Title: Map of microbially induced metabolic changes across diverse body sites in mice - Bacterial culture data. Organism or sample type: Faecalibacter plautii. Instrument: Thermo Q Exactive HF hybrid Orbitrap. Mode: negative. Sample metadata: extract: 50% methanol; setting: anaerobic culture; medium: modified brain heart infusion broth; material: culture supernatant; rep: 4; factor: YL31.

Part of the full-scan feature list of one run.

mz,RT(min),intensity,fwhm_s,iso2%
111.008,5.28,3.6e5,5,2
298.139,5.28,2.7e5,5,-
146.923,5.32,1.9e5,61,-
157.871,5.33,2.1e5,30,-
181.071,5.35,4.2e6,9,1
227.076,5.35,5.9e5,9,-
217.047,5.35,4.4e5,8,32
271.102,5.35,1.7e5,8,-
178.880,5.39,7.2e5,7,44
266.087,5.39,4.7e5,6,-
84.009,5.39,4.4e5,37,-
112.051,5.40,1.7e5,4,-
214.082,5.42,3.1e5,6,-
184.072,5.42,1.6e5,6,-
199.072,5.44,1.0e7,5,1
314.113,5.44,1.0e6,4,1
399.150,5.44,8.1e5,3,1
395.192,5.44,7.0e5,5,1
267.059,5.44,5.5e5,5,1
201.051,5.44,3.9e5,6,-
381.150,5.44,2.0e5,5,-
284.087,5.44,2.0e5,5,-
379.134,5.44,1.7e5,5,-
235.048,5.44,1.1e5,5,30
155.082,5.45,1.2e5,5,-
201.821,5.47,2.1e5,2,-
178.815,5.48,2.2e5,6,-
222.764,5.48,1.8e5,4,-
176.817,5.48,1.7e5,6,-
278.997,5.48,1.6e5,3,93
270.750,5.48,1.5e5,6,-
224.762,5.48,1.3e5,4,-
80.916,5.49,3.7e5,6,-
78.919,5.49,3.4e5,6,-
201.821,5.49,3.2e5,6,-
199.823,5.49,2.1e5,7,-
243.061,5.51,5.4e5,6,-
351.092,5.54,3.3e5,6,2
222.043,5.54,1.2e5,5,4
243.170,5.56,5.9e5,4,-
256.093,5.56,2.9e5,5,-
298.139,5.57,1.8e5,4,-
214.082,5.59,6.5e5,5,1
184.072,5.59,2.8e5,6,-
192.928,5.59,1.7e5,58,38
167.020,5.61,1.7e5,5,-
370.160,5.62,4.9e5,4,-
126.935,5.64,1.5e5,4,-
284.124,5.66,2.0e5,4,-
159.869,5.67,1.8e5,29,-
227.076,5.71,4.8e5,11,1
217.047,5.71,3.1e5,15,31
182.074,5.71,2.1e5,12,-
173.056,5.71,1.2e5,7,-
181.071,5.72,3.3e6,12,1
155.873,5.72,1.3e6,30,-
330.103,5.72,9.7e5,69,6
157.871,5.72,9.1e5,13,-
178.880,5.72,9.0e5,26,42
266.087,5.72,5.8e5,14,2
271.102,5.72,2.4e5,10,-
249.807,5.72,1.7e5,15,-
328.150,5.72,1.2e5,4,-
229.155,5.81,3.3e6,4,1
297.142,5.81,2.3e5,4,-
411.233,5.81,1.9e5,4,-
342.165,5.82,1.8e5,4,-
356.181,5.82,1.6e5,5,-
291.097,5.83,6.7e5,4,1
416.129,5.83,2.6e5,5,-
134.864,5.85,1.7e5,35,-
370.160,5.86,4.3e5,5,-
270.108,5.86,1.2e5,4,-
134.865,5.86,1.1e5,34,-
328.150,5.88,6.7e5,5,1
241.093,5.90,1.5e5,5,-
612.286,5.95,1.4e5,4,-
249.134,5.97,7.3e5,5,-
157.871,5.97,4.8e5,13,-
441.197,6.01,2.3e5,5,-
326.207,6.03,2.1e5,10,-
443.176,6.03,1.8e5,5,-
192.928,6.03,1.1e5,16,-
146.938,6.05,1.0e6,28,-
453.197,6.07,1.5e6,5,2
475.179,6.07,1.9e5,4,-
227.139,6.11,1.2e6,4,1
356.145,6.11,2.9e5,4,-
102.948,6.11,2.1e5,29,-
295.126,6.11,1.1e5,4,-
190.928,6.13,1.5e6,48,-
168.066,6.15,6.0e5,15,-
215.139,6.19,4.8e5,4,-
306.156,6.19,1.1e5,4,-
185.045,6.21,3.1e5,6,-
185.056,6.22,2.3e5,5,-
328.150,6.22,2.2e5,4,-
261.126,6.22,1.4e5,4,-
295.126,6.22,1.3e5,5,-
157.011,6.23,2.9e5,69,-
258.914,6.24,3.4e5,33,-
157.871,6.24,2.7e5,20,-
112.963,6.30,1.4e5,6,-
247.808,6.33,4.3e5,27,4
113.008,6.33,1.6e5,4,-
113.008,6.34,1.5e5,2,-
326.902,6.35,3.4e5,27,-
462.876,6.35,1.2e5,21,-
112.985,6.37,3.0e7,25,1
113.988,6.37,6.1e5,25,-
233.103,6.38,1.3e6,5,1
354.007,6.39,1.9e5,7,39
248.959,6.40,6.2e6,21,1
316.946,6.40,4.3e6,18,-
180.972,6.40,3.8e6,23,1
384.933,6.40,2.3e6,15,2
724.869,6.40,1.1e5,9,-
452.921,6.41,1.6e6,12,3
332.920,6.41,1.0e6,23,-
520.908,6.41,9.4e5,12,3
400.907,6.41,8.2e5,20,8
468.894,6.41,7.8e5,20,6
588.895,6.41,5.6e5,11,4
536.882,6.41,5.5e5,17,8
394.889,6.41,4.8e5,24,-
604.869,6.41,4.0e5,13,6
656.882,6.41,2.3e5,8,-
672.856,6.41,2.0e5,14,-
113.007,6.41,1.8e5,3,-
552.856,6.41,1.5e5,20,-
112.963,6.43,1.5e5,6,-
113.007,6.45,1.7e5,3,-
249.807,6.48,1.9e5,27,-
484.868,6.48,1.8e5,21,17
112.963,6.48,1.7e5,4,-
113.008,6.48,1.2e5,5,-
264.933,6.49,8.7e5,25,-
416.881,6.49,1.7e5,21,16
620.843,6.49,1.3e5,19,-
410.863,6.49,1.1e5,16,-
229.082,6.52,3.9e5,6,-
297.069,6.52,1.6e5,5,-
112.963,6.52,1.5e5,4,-
130.957,6.53,1.1e5,31,-
348.894,6.55,1.7e5,25,-
398.090,6.55,1.6e5,33,-
225.060,6.57,2.8e5,7,-
112.963,6.58,1.4e5,4,-
113.007,6.61,1.6e5,9,-
213.123,6.61,1.5e5,6,-
128.959,6.62,1.4e6,32,-
196.946,6.62,2.2e5,25,-
112.963,6.62,1.3e5,5,-
155.873,6.63,6.9e5,13,-
157.871,6.63,2.8e5,11,-
157.870,6.63,1.7e5,11,-
238.930,6.64,5.9e5,3,-
266.088,6.64,4.4e5,2,-
170.943,6.64,3.9e5,2,-
306.918,6.64,3.9e5,3,-
240.928,6.64,1.8e5,3,-
322.891,6.64,1.4e5,3,-
254.904,6.64,1.4e5,3,-
374.905,6.64,1.2e5,3,-
224.802,6.64,1.2e5,13,-
308.915,6.64,1.1e5,3,-
134.864,6.65,3.2e5,9,-
180.899,6.65,2.3e5,19,-
261.123,6.65,1.4e5,5,-
205.839,6.66,2.8e5,8,-
207.836,6.66,2.6e5,8,-
118.930,6.66,2.2e5,16,-
125.873,6.66,1.2e5,8,-
197.807,6.67,6.6e6,6,46
195.810,6.67,5.1e6,5,-
268.800,6.67,1.4e6,11,-
266.803,6.67,8.6e5,10,-
284.773,6.67,6.5e5,9,-
201.801,6.67,6.2e5,7,6
91.003,6.67,4.6e5,77,-
282.776,6.67,3.9e5,9,-
326.758,6.67,3.7e5,10,-
193.815,6.67,3.2e5,5,-
328.755,6.67,2.8e5,10,-
272.794,6.67,2.8e5,11,-
342.732,6.67,2.3e5,8,-
226.815,6.67,2.1e5,10,-
344.729,6.67,1.9e5,9,-
324.761,6.67,1.8e5,9,-
386.713,6.67,1.4e5,9,-
400.690,6.67,1.2e5,9,-
402.687,6.67,1.2e5,9,-
164.838,6.67,1.2e5,7,-
340.735,6.67,1.1e5,9,-
330.752,6.67,1.1e5,10,-
460.646,6.67,1.1e5,9,-
152.883,6.68,1.4e6,10,-
208.844,6.68,6.0e5,10,-
286.770,6.68,3.8e5,9,-
166.860,6.68,2.2e5,8,-
